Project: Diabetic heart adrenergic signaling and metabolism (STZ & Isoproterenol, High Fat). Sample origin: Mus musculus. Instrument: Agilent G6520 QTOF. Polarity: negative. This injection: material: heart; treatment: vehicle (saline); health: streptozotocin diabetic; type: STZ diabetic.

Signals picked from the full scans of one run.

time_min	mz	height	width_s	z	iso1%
1.71	329.077	1.1e3	7	-	-
1.71	138.932	1.1e3	16	-	-
1.71	204.901	1.1e3	17	-	-
1.71	341.018	1.0e3	7	-	-
1.73	232.912	3.5e3	10	-	-
1.73	503.249	9.9e2	10	-	-
1.73	162.829	9.7e2	16	-	-
1.73	136.926	9.6e2	19	-	-
1.73	489.250	9.4e2	13	-	-
1.73	198.943	8.3e2	10	-	-
1.74	141.008	2.9e3	15	-	-
1.76	116.960	1.3e3	10	-	-
1.76	875.494	1.1e3	9	-	-
1.76	621.288	1.0e3	8	-	-
1.78	197.797	1.6e3	17	-	-
1.78	872.541	1.4e3	13	-	-
1.78	136.881	9.4e2	18	-	-
1.78	816.519	8.1e2	7	-	-
1.79	539.324	8.1e2	4	-	-
1.81	315.084	1.5e3	9	-	-
1.81	573.292	1.4e3	21	-	-
1.83	195.800	1.5e3	18	-	-
1.83	519.240	1.1e3	9	-	-
1.83	591.298	9.8e2	5	-	-
1.84	517.215	1.6e3	16	-	-
1.84	447.241	1.2e3	11	-	-
1.84	469.211	1.1e3	10	-	-
1.84	199.793	1.0e3	10	-	-
1.84	521.250	1.0e3	19	-	-
1.86	675.446	1.5e3	11	-	-
1.86	549.274	1.1e3	11	-	-
1.86	621.300	8.7e2	17	-	-
1.86	623.303	8.3e2	11	-	-
1.88	577.312	4.4e3	20	-	-
1.88	681.546	1.5e3	8	-	-
1.88	500.332	1.3e3	18	-	-
1.88	455.199	1.3e3	10	-	-
1.88	511.205	1.2e3	14	-	-
1.88	775.513	8.8e2	10	-	-
1.88	593.315	8.7e2	7	-	-
1.89	566.300	3.4e3	19	1	44
1.89	498.321	2.7e3	19	-	-
1.89	457.219	2.6e3	17	-	-
1.89	513.209	2.5e3	20	-	-
1.89	459.232	2.1e3	19	-	-
1.89	483.228	1.9e3	13	-	-
1.89	508.236	1.7e3	19	-	-
1.89	495.218	1.4e3	20	-	-
1.89	550.291	1.3e3	19	-	-
1.89	603.937	1.2e3	47	-	-
1.89	683.560	1.2e3	11	-	-
1.89	549.280	1.2e3	13	-	-
1.89	596.279	1.1e3	16	-	-
1.89	631.312	1.0e3	7	-	-
1.89	477.282	9.1e2	7	-	-
1.89	612.276	9.1e2	15	-	-
1.89	592.327	8.5e2	20	-	-
1.91	480.288	4.5e3	17	-	-
1.91	435.235	3.6e3	17	-	-
1.91	581.935	2.9e3	18	-	-
1.91	507.233	2.0e3	20	-	-
1.91	431.201	1.8e3	18	-	-
1.91	528.285	1.7e3	20	-	-
1.91	657.537	1.7e3	13	-	-
1.91	574.291	1.6e3	14	-	-
1.91	547.275	1.6e3	19	-	-
1.91	508.313	1.5e3	19	-	-
1.91	540.315	1.3e3	15	-	-
1.91	624.536	9.8e2	14	-	-
1.91	488.253	8.3e2	6	-	-
1.93	629.502	4.4e3	15	1	35
1.93	558.307	4.4e3	17	1	33
1.93	297.229	4.0e3	16	-	-
1.93	438.234	3.3e3	27	-	-
1.93	474.271	2.3e3	11	-	-
1.93	540.321	1.9e3	8	-	-
1.93	494.302	1.8e3	12	-	-
1.93	476.284	1.4e3	15	-	-
1.93	260.057	1.4e3	11	-	-
1.93	357.918	1.2e3	7	-	-
1.93	553.183	1.1e3	11	-	-
1.93	671.562	1.1e3	15	-	-
1.93	892.572	1.0e3	22	1	66
1.93	621.293	1.0e3	9	-	-
1.93	367.221	9.3e2	9	-	-
1.93	705.966	9.2e2	16	-	-
1.93	873.553	8.5e2	7	-	-
1.94	564.513	3.8e3	13	1	43
1.94	585.325	3.1e3	16	1	36
1.94	504.288	3.0e3	20	-	-
1.94	464.285	2.5e3	20	-	-
1.94	441.254	2.0e3	10	-	-
1.94	154.938	1.8e3	21	-	-
1.94	603.933	1.6e3	13	-	-
1.94	518.287	1.5e3	7	-	-
1.94	509.243	1.5e3	18	-	-
1.94	60.989	1.4e3	23	-	-
1.94	660.234	1.4e3	16	-	-
1.94	591.305	1.4e3	23	-	-
1.94	475.284	1.1e3	12	-	-
